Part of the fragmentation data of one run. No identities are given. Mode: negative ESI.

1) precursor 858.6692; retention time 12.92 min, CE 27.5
798.6442   444 / 797.6418   62 / 796.6481   50 / 632.0867   36 / 475.7428   36 / 309.2803   606 / 281.2487   1000 / 170.0482   49 / 169.0477   52 / 168.0442   194 / 119.0108   36 / 91.9781   77 / 91.9721   49 / 78.9593   76

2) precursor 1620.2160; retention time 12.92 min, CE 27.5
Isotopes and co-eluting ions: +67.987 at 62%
1020.1824   40 / 773.5923   224 / 772.5856   271 / 675.6307   32 / 508.3430   35 / 375.9640   31 / 305.5611   30 / 284.2675   78 / 283.2641   340 / 282.2526   287 / 281.2488   1000 / 186.2935   21 / 168.0438   25

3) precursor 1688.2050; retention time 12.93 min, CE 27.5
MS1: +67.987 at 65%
1454.7955   645 / 1079.9213   725 / 658.1649   601 / 577.3182   525 / 283.2622   472 / 281.2474   1000 / 266.0267   555 / 186.3121   410 / 129.5656   357 / 121.1506   319

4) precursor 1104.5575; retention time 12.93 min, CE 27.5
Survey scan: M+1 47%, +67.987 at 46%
475.0164   77 / 453.7524   67 / 180.9742   218 / 143.9397   70 / 112.9871   1000 / 110.0291   63 / 91.9785   360 / 91.9720   307

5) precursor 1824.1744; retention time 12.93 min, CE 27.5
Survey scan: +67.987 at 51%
1795.0515   1000 / 1767.1967   880 / 308.2694   642 / 204.4535   535 / 137.2019   408

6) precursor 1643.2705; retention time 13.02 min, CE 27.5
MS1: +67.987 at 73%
796.6430   733 / 795.6394   1000 / 766.5746   69 / 582.5585   68 / 553.4536   62 / 359.3733   59 / 308.8934   62 / 281.2489   158 / 212.4301   47 / 200.1613   45 / 168.0432   142 / 148.7647   34 / 121.3786   34

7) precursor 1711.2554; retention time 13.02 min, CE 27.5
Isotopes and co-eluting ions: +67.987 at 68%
796.6383   746 / 795.6436   1000 / 546.9550   205 / 124.4952   117

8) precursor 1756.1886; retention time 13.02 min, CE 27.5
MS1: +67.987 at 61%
1577.1816   1000 / 1138.9547   841 / 967.0429   832 / 779.9510   810 / 583.2482   775 / 308.7842   739 / 305.7780   597 / 268.9614   638 / 266.8563   599 / 265.4059   635 / 263.1987   693 / 179.3591   544 / 170.7769   482 / 163.5138   508

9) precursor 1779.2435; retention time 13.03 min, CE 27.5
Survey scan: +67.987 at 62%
796.6404   402 / 795.6393   1000 / 585.6563   247 / 581.8328   267 / 363.8913   257 / 206.4316   230 / 178.1139   191 / 173.6103   179 / 138.4186   170 / 132.5738   196

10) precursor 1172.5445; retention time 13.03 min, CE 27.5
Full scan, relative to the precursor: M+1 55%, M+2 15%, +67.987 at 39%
755.2452   111 / 475.7061   113 / 424.8862   126 / 414.1658   122 / 358.4036   131 / 312.1609   108 / 248.9608   220 / 239.7528   106 / 224.8610   114 / 180.9745   191 / 146.9329   103 / 112.9872   1000 / 91.9767   529

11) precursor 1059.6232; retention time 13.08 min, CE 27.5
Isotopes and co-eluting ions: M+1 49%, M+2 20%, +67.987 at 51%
687.6102   55 / 628.6183   62 / 574.1460   67 / 230.1711   48 / 180.9738   99 / 161.0752   66 / 112.9872   1000 / 91.9752   296

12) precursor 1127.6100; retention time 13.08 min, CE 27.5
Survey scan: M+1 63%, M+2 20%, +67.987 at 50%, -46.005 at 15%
549.6511   118 / 469.6703   91 / 468.1587   88 / 260.0948   100 / 180.9749   164 / 143.9180   91 / 112.9873   1000 / 95.0295   91 / 91.9767   520

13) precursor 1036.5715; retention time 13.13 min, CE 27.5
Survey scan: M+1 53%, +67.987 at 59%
935.4626   40 / 928.9564   39 / 466.4339   37 / 437.1701   37 / 407.1408   38 / 180.9741   72 / 112.9871   1000 / 96.0001   35 / 91.9752   302

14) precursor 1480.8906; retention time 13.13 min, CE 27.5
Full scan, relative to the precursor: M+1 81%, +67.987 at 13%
1480.8906   646 / 1137.1344   383 / 960.5030   343 / 886.5284   327 / 417.0601   253 / 410.1583   269 / 306.0836   1000 / 203.7786   248

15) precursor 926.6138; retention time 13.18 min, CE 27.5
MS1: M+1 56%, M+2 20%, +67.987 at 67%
454.1635   105 / 228.8391   107 / 210.2003   110 / 131.8310   102 / 112.9872   1000 / 91.9754   160

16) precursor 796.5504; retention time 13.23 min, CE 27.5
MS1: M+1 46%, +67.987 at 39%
728.5607   71 / 466.3292   57 / 448.3193   49 / 410.3047   33 / 279.2331   1000 / 168.0443   87 / 120.1209   28 / 118.0842   23 / 91.9784   85 / 91.9723   58 / 78.9592   32

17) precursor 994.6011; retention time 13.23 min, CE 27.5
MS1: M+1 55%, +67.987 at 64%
348.2053   103 / 265.9732   103 / 181.8116   104 / 112.9870   1000 / 92.9542   114 / 91.9779   371 / 91.9718   217

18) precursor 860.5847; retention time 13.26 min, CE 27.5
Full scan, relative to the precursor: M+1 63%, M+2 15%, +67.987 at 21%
800.6103   185 / 763.3297   151 / 726.0298   146 / 683.7650   135 / 550.3526   314 / 327.2340   826 / 309.2720   431 / 308.2681   1000 / 307.2653   887 / 285.2697   182 / 284.2704   353 / 283.2673   242 / 283.2429   348 / 91.9773   513

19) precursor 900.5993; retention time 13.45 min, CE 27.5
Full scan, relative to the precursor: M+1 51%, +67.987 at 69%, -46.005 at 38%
349.6573   142 / 306.3470   121 / 149.8509   132 / 135.1062   143 / 128.0139   135 / 112.9871   1000 / 91.9779   455 / 85.0544   123 / 71.0917   122

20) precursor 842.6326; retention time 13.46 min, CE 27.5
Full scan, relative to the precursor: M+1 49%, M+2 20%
305.2482   1000 / 275.6947   238 / 216.9603   232 / 168.9005   191 / 160.8637   231 / 120.0655   211 / 91.9784   487

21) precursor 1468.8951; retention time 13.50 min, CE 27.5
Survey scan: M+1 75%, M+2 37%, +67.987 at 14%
1468.8917   1000 / 1161.3335   390 / 633.9874   312 / 386.3890   310 / 363.8522   336 / 306.0828   889 / 293.8591   342 / 158.0472   365

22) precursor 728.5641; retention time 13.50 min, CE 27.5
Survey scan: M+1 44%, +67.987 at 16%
279.2331   1000 / 157.0157   85 / 145.1724   86 / 91.9765   344 / 91.9715   84

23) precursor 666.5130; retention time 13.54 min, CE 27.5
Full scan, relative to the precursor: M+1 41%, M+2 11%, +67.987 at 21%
417.4248   89 / 395.2228   136 / 377.2119   301 / 374.6694   101 / 350.2288   105 / 288.2925   486 / 241.2178   1000 / 152.9971   402 / 91.9781   204 / 91.9722   157 / 78.9595   188 / 70.8930   76

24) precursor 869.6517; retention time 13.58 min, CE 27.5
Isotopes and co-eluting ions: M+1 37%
360.3003   206 / 359.2958   169 / 276.1116   141 / 269.8797   139 / 91.9765   134 / 69.9370   146 / 61.9883   1000

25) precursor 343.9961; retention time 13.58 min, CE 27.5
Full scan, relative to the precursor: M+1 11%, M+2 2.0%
343.9961   610 / 300.0051   1000 / 256.0140   487 / 134.9886   229 / 91.9738   998 / 59.0649   220

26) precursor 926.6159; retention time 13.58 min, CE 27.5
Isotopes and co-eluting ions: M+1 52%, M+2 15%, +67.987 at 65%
343.6214   101 / 197.3595   98 / 112.9870   1000 / 109.5217   90 / 104.5529   111 / 91.9750   486 / 89.4235   102 / 83.0765   86 / 77.6710   86 / 66.6004   82

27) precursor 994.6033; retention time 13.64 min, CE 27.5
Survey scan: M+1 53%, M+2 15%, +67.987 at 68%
927.6025   88 / 173.8429   77 / 112.9872   1000 / 91.9763   374 / 91.9711   114

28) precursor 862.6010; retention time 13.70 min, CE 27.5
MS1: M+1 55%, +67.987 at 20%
660.8081   115 / 552.3702   100 / 337.6694   107 / 327.2337   1000 / 303.2330   194 / 283.2431   509 / 229.1962   132 / 159.0680   98 / 91.9768   408 / 74.0909   92 / 65.0798   93 / 60.9425   82

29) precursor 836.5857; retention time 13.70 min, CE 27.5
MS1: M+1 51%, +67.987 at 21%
798.3036   95 / 798.1395   104 / 303.2323   1000 / 214.7684   77 / 120.8655   74 / 91.9777   169 / 91.9727   122

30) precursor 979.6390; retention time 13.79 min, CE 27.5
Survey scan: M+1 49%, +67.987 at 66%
950.0060   100 / 854.4355   105 / 783.6396   254 / 748.8743   102 / 691.4965   95 / 690.4930   107 / 506.8538   102 / 201.1182   91 / 118.1365   87 / 112.9872   1000 / 91.9734   270 / 75.0737   77

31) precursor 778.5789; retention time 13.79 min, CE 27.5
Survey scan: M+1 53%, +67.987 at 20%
762.8411   235 / 494.3606   281 / 395.1740   241 / 343.3322   233 / 329.2487   818 / 301.2177   570 / 285.2578   255 / 257.2268   297 / 91.9750   1000 / 90.0108   189

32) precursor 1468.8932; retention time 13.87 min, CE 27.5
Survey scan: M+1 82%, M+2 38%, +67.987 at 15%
1468.8885   999 / 1161.7990   256 / 958.7217   118 / 796.6662   75 / 634.6148   106 / 306.0834   1000 / 262.0934   96 / 218.0673   82 / 158.0468   203 / 154.0525   58 / 143.0367   62 / 116.0365   71 / 113.0259   56 / 101.0256   128

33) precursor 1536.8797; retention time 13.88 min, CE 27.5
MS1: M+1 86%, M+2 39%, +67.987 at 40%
1468.8906   1000 / 1161.8009   245 / 958.7269   85 / 737.8688   72 / 328.0669   393 / 306.0841   642 / 262.1956   62 / 158.0474   120 / 125.9382   63 / 113.0266   62 / 106.1883   55

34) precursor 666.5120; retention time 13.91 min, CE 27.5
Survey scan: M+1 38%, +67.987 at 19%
415.3863   81 / 377.2083   126 / 288.2947   335 / 241.2178   1000 / 152.9972   344 / 140.9391   70 / 91.9776   269 / 91.9713   101 / 78.9594   172

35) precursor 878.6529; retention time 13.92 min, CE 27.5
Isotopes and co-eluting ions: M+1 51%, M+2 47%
631.5748   264 / 617.6465   285 / 540.7722   248 / 436.3823   488 / 234.7328   257 / 153.1295   214 / 121.8687   225 / 91.9761   1000 / 85.0935   203 / 67.9897   192

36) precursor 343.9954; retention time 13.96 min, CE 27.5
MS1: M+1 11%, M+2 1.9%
343.9988   479 / 330.3993   260 / 320.1930   270 / 300.2564   293 / 300.0049   918 / 256.0160   333 / 91.9768   1000 / 91.9711   410 / 74.8870   231

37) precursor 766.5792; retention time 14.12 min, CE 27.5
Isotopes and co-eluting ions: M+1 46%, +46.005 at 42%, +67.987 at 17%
595.8965   95 / 480.3394   128 / 303.2325   1000 / 259.2437   118 / 177.1663   101 / 157.1665   86 / 91.9789   178 / 91.9726   321 / 89.0330   74 / 61.0234   91

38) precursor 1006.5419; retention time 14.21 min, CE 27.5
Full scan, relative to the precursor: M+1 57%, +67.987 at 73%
802.5773   473 / 626.2664   149 / 502.4989   127 / 492.3473   172 / 327.2330   1000 / 283.2424   325 / 196.2439   125 / 112.9869   308 / 91.9740   616

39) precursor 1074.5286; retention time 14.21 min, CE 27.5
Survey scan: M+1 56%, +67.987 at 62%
802.5760   719 / 731.9861   230 / 492.3439   222 / 432.7693   218 / 380.3551   232 / 327.2330   1000 / 288.8549   194 / 283.2414   277 / 251.8130   178 / 241.3062   198 / 144.0839   192 / 112.9871   699 / 91.9783   337 / 91.9722   333

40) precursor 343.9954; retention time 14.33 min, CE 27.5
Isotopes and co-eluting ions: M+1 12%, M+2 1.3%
343.9956   533 / 327.6880   215 / 300.0052   1000 / 256.0157   441 / 227.9852   234 / 91.9735   729 / 80.9946   244

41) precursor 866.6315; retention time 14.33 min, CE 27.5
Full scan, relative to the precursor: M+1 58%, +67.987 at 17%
654.8987   90 / 615.4479   95 / 520.3764   99 / 444.4992   87 / 348.4260   78 / 311.2623   80 / 303.2335   1000 / 293.6989   84 / 197.2169   88 / 196.9914   79 / 162.7983   74 / 91.9796   101 / 91.9746   342 / 69.0529   78

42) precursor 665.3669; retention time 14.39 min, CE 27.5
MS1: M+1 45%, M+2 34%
621.3727   1000 / 619.3578   786 / 301.8447   143 / 91.9776   222

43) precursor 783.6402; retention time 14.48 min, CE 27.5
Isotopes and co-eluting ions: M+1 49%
783.6360   926 / 511.5167   127 / 427.7449   132 / 264.2783   120 / 168.0444   1000 / 91.9749   226 / 78.9592   196

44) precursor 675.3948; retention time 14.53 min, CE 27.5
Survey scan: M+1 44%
641.1662   244 / 241.4341   244 / 212.4111   251 / 91.9754   1000 / 67.7184   215 / 61.4316   185 / 61.4074   186 / 51.7373   204

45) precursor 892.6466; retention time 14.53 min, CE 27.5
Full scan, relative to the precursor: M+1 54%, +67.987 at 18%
762.2191   231 / 734.0246   226 / 522.3931   289 / 329.2499   249 / 327.2361   1000 / 283.2422   300 / 250.7545   196 / 91.9762   729

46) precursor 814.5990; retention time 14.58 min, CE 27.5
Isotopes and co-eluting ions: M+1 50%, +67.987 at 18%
648.8901   33 / 606.5853   48 / 552.3681   46 / 520.3433   26 / 424.2632   31 / 279.2330   1000 / 200.2433   28 / 158.8697   26 / 113.0259   34 / 101.0254   46 / 91.9773   95 / 89.0254   39 / 71.0141   36 / 59.0140   30

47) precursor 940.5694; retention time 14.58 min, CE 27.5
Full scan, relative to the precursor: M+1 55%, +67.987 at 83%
927.9664   123 / 804.5946   529 / 638.1409   106 / 525.6755   97 / 494.3625   292 / 432.7800   109 / 327.2326   1000 / 303.2328   333 / 283.2430   410 / 100.8965   97 / 91.9776   421 / 66.8963   80

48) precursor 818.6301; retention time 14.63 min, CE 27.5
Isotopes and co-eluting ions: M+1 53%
758.6027   84 / 734.4040   80 / 494.3624   63 / 406.8364   63 / 401.2780   58 / 309.2762   78 / 281.2484   1000 / 270.0229   58 / 109.1008   57 / 91.9775   172

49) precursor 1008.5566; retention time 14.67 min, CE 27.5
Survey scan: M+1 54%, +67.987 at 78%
804.5906   707 / 601.9639   238 / 494.3656   337 / 470.4156   206 / 453.3324   225 / 436.1215   222 / 327.2334   1000 / 303.2352   291 / 283.2436   532 / 112.9870   586 / 91.9778   624 / 91.9720   421

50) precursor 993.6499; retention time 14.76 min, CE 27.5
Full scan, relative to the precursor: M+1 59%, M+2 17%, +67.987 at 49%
797.6550   174 / 549.6255   11 / 359.3241   11 / 312.1790   11 / 286.8448   10 / 180.9740   34 / 168.0444   25 / 112.9872   1000 / 91.9789   20 / 91.9726   32 / 78.9594   12

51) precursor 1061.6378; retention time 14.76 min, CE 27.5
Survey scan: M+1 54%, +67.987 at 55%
685.8547   20 / 535.2438   21 / 411.6519   18 / 242.9764   16 / 180.9736   100 / 131.8876   17 / 112.9869   1000 / 91.9746   100

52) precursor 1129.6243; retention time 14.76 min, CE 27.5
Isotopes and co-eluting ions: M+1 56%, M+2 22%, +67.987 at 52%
817.7258   53 / 496.0538   38 / 248.9606   96 / 180.9743   117 / 138.8650   39 / 112.9871   1000 / 91.9737   149

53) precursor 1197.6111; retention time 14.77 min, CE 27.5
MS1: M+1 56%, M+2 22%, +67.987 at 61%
566.1521   132 / 405.4409   96 / 339.0697   98 / 303.8783   95 / 248.9622   273 / 112.9871   1000 / 91.9759   649

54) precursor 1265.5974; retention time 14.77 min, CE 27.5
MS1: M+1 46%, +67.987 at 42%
1255.3535   170 / 951.1985   181 / 768.7564   180 / 681.2742   208 / 316.9524   206 / 268.7106   165 / 248.9605   212 / 180.9737   295 / 112.9868   1000 / 102.1420   127 / 97.0141   161 / 91.9756   736

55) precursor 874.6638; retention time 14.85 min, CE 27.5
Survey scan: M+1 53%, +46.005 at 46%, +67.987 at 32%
797.6497   106 / 791.3610   96 / 637.1302   86 / 627.5624   94 / 627.1505   89 / 486.5522   94 / 171.9824   81 / 168.0442   117 / 91.9736   314 / 61.9882   1000

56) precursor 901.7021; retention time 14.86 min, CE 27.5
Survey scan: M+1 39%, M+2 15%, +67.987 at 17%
797.6520   924 / 650.4301   78 / 629.4560   89 / 168.0442   270 / 140.9061   72 / 102.8523   71 / 91.9784   125 / 91.9725   166 / 89.0251   1000 / 85.9817   70

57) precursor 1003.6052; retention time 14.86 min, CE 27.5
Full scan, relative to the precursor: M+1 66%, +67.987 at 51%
984.9938   855 / 765.5615   835 / 703.1277   927 / 182.1840   783 / 146.9398   908 / 91.9786   878 / 91.9733   1000 / 78.9146   630

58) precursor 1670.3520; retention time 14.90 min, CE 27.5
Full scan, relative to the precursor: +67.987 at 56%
977.0463   17 / 798.8093   25 / 798.6580   830 / 798.5050   20 / 797.8052   28 / 797.6550   1000 / 581.0468   15 / 488.0938   19 / 432.9360   14 / 168.0441   160 / 161.2848   10 / 155.4186   10

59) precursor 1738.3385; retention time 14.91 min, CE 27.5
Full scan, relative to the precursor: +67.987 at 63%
911.6765   72 / 881.4995   59 / 798.6587   589 / 797.6547   1000 / 290.7133   44 / 245.0935   44 / 234.1667   40 / 212.4230   35 / 196.8740   36 / 184.8908   36 / 171.9932   37 / 170.0797   44 / 168.0444   38 / 130.1274   35

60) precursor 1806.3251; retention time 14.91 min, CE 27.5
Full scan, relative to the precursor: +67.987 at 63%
1759.7997   127 / 886.9113   113 / 798.6609   521 / 797.6533   1000 / 712.6979   109 / 629.9221   106 / 349.0881   85 / 218.9229   66 / 180.9354   64 / 165.7291   66 / 163.9730   65 / 153.4261   58 / 144.3971   53 / 138.4261   53

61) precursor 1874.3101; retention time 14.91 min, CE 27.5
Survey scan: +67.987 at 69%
798.6588   363 / 797.6582   1000 / 418.0729   224 / 345.8974   164 / 342.3491   152 / 309.5189   154 / 248.9609   161 / 180.9739   175 / 175.7668   122 / 167.3741   136 / 151.6811   132 / 137.6866   136 / 137.4399   113

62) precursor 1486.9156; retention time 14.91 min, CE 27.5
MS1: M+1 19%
1216.3301   513 / 960.9891   519 / 385.2643   540 / 306.0834   1000 / 291.0893   478 / 217.8644   426

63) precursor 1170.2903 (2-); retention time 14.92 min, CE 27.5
1092.4194   913 / 797.6550   1000 / 708.2992   899 / 615.9117   723 / 354.2459   702 / 345.5547   694 / 301.5273   619 / 167.2818   495

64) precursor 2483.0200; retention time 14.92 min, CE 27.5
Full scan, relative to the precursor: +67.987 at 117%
905.9700   122 / 798.6557   203 / 797.6542   1000 / 440.4308   107 / 422.0802   101 / 405.1287   109 / 235.8105   86 / 218.4932   81

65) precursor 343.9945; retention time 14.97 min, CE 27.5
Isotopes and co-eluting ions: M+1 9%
343.9956   561 / 300.0071   1000 / 241.1034   318 / 233.9030   381 / 205.0056   310 / 191.2126   287 / 91.9776   301 / 78.0916   264 / 66.9669   251 / 56.9910   234

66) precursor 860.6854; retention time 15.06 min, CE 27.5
800.6625   374 / 799.6687   37 / 508.3383   42 / 380.9339   32 / 338.3469   29 / 337.3117   35 / 309.3168   57 / 309.2804   1000 / 283.2644   295 / 281.2481   66 / 168.0444   132 / 91.9793   56 / 91.9734   101 / 78.9592   49

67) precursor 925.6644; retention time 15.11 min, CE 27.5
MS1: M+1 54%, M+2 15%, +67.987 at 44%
797.6559   205 / 261.8907   26 / 168.0440   51 / 112.9871   1000 / 91.9757   118 / 68.0622   24

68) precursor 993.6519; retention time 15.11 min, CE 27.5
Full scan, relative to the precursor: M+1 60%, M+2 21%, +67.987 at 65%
797.6580   147 / 474.1138   53 / 430.7056   54 / 382.4682   57 / 333.3922   49 / 193.9510   46 / 168.0437   50 / 112.9872   1000 / 91.9762   230 / 85.9855   47

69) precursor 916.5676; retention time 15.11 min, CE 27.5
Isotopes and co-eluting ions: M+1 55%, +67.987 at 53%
780.5969   271 / 625.6793   49 / 560.1348   38 / 494.3618   130 / 476.3600   64 / 467.5245   42 / 438.4017   44 / 303.2332   1000 / 296.9078   41 / 156.0370   39 / 129.9770   82 / 102.9582   55 / 91.9792   66 / 91.9729   167

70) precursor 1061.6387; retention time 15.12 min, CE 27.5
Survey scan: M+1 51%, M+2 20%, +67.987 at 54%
911.3784   88 / 892.3227   84 / 400.3097   67 / 350.0235   72 / 295.1879   70 / 202.9693   67 / 180.9744   68 / 159.8159   64 / 112.9871   1000 / 91.9759   396

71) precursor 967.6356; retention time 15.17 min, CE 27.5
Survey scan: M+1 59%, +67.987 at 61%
788.3053   26 / 775.8326   24 / 771.6375   148 / 532.9978   22 / 527.4974   22 / 453.4620   21 / 429.0697   23 / 389.3951   24 / 372.0668   23 / 180.9738   49 / 168.0452   30 / 112.9872   1000 / 91.9772   93 / 70.0523   21

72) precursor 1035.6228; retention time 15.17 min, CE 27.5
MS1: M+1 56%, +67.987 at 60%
897.7342   40 / 776.6561   37 / 578.1633   40 / 293.1620   42 / 180.9741   115 / 112.9870   1000 / 91.9741   142

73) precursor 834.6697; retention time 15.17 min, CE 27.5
814.5533   19 / 774.6505   208 / 773.6379   27 / 508.3420   41 / 399.7092   18 / 283.2968   18 / 283.2643   1000 / 263.3159   16 / 255.2333   32 / 169.0472   19 / 168.0442   91 / 91.9784   48 / 91.9723   37 / 78.9595   17

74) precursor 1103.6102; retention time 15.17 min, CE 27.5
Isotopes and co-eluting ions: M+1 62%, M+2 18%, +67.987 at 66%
946.6910   49 / 823.8930   47 / 510.4459   46 / 482.7992   50 / 425.0101   48 / 293.1766   98 / 248.9609   126 / 237.1091   84 / 236.1066   332 / 221.1553   141 / 180.9737   187 / 112.9872   1000 / 91.9777   147 / 91.9715   77

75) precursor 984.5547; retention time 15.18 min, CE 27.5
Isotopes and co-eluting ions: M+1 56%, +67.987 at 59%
945.2564   117 / 823.5503   125 / 798.1933   125 / 780.5930   391 / 708.4041   104 / 494.3560   160 / 307.2943   121 / 303.2327   1000 / 234.0679   112 / 129.9779   146 / 115.9507   84 / 112.9872   304 / 91.9781   391 / 91.9717   232

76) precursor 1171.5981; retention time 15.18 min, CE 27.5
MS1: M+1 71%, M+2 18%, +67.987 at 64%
654.3289   116 / 616.0992   86 / 248.9604   200 / 180.9749   207 / 159.0546   102 / 112.9871   1000 / 91.9756   505

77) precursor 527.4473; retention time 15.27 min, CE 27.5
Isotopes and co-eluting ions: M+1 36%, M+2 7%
527.4471   1000 / 413.4468   9 / 273.3350   8 / 255.8796   7 / 249.9974   8 / 91.9790   16 / 91.9729   27

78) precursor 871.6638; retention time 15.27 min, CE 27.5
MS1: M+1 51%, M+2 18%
797.6646   38 / 653.6913   35 / 501.7005   27 / 449.6815   33 / 440.9389   35 / 168.0443   31 / 91.9744   131 / 78.0890   27 / 61.9882   1000

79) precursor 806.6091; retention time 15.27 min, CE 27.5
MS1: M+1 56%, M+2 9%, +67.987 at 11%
712.6312   95 / 688.3629   105 / 329.2483   1000 / 289.8499   90 / 279.2334   120 / 91.9749   358 / 86.0209   76

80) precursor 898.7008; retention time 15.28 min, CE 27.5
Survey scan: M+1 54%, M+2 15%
442.3693   52 / 265.9168   45 / 203.1761   39 / 91.9762   191 / 89.0251   1000

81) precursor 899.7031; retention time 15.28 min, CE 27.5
771.6377   152 / 457.8422   29 / 364.4319   31 / 168.0436   45 / 112.9871   1000 / 104.9303   29 / 91.9767   125 / 89.0251   371

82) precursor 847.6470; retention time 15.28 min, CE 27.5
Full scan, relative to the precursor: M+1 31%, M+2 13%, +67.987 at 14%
296.7382   642 / 157.1368   650 / 141.0632   631 / 91.9728   1000

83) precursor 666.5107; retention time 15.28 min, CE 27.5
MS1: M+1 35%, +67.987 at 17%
628.5374   81 / 488.2762   88 / 395.2218   151 / 377.2087   229 / 288.2931   243 / 241.2181   1000 / 152.9967   391 / 91.9786   123 / 91.9733   191 / 78.9598   77 / 61.0104   65

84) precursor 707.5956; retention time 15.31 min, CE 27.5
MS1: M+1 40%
565.6417   730 / 402.2837   539 / 175.1851   479 / 169.2158   490 / 91.9782   1000 / 91.9723   858 / 75.0482   417 / 70.9655   388 / 65.0801   488

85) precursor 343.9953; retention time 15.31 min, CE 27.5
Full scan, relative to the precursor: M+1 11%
343.9972   360 / 300.0069   1000 / 256.0162   484 / 233.1939   301 / 159.8564   262 / 99.0259   315 / 91.9760   529 / 73.0905   261 / 59.9691   254 / 59.0476   287

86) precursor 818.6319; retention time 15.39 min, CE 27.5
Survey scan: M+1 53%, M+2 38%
624.1551   276 / 139.2921   234 / 139.2784   185 / 105.9461   218 / 97.6491   173 / 95.2161   215 / 91.9751   1000 / 81.8113   214 / 70.5821   188 / 64.2414   211 / 63.5139   177 / 59.1566   177

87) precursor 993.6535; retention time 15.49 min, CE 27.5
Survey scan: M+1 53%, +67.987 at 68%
797.6545   127 / 649.9858   61 / 521.6523   56 / 344.9128   52 / 288.8514   57 / 196.9736   48 / 168.0447   66 / 124.8589   49 / 112.9872   1000 / 91.9783   93 / 91.9723   112

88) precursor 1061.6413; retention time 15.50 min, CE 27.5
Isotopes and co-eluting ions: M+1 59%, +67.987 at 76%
797.6542   102 / 483.4384   67 / 334.2594   58 / 201.7608   61 / 152.1229   67 / 141.9995   65 / 122.0615   57 / 112.9871   1000 / 105.9604   54 / 94.9479   54 / 94.9400   50 / 91.9780   150

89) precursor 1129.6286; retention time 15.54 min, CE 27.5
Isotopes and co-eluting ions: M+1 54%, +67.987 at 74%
271.2208   93 / 248.9613   139 / 183.8876   85 / 180.9737   196 / 112.9871   1000 / 102.1204   85 / 91.9747   490

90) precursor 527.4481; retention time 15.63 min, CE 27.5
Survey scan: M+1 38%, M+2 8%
527.4474   1000 / 58.6077   52

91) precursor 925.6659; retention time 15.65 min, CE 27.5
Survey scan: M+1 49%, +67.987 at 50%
797.6556   217 / 472.2128   51 / 112.9871   1000 / 94.8987   46 / 91.9763   201

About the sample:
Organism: Mus musculus
Mass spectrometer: Thermo Q Exactive Orbitrap
Study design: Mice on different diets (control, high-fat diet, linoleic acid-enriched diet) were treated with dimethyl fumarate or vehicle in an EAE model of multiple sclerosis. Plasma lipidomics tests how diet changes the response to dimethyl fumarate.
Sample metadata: medium: control diet; material: blood plasma; treatment: vehicle; chromatography: Reversed phase; Thermo Acclaim C30 (150 x 2.1mm,3um); sample source: Plasma
Study: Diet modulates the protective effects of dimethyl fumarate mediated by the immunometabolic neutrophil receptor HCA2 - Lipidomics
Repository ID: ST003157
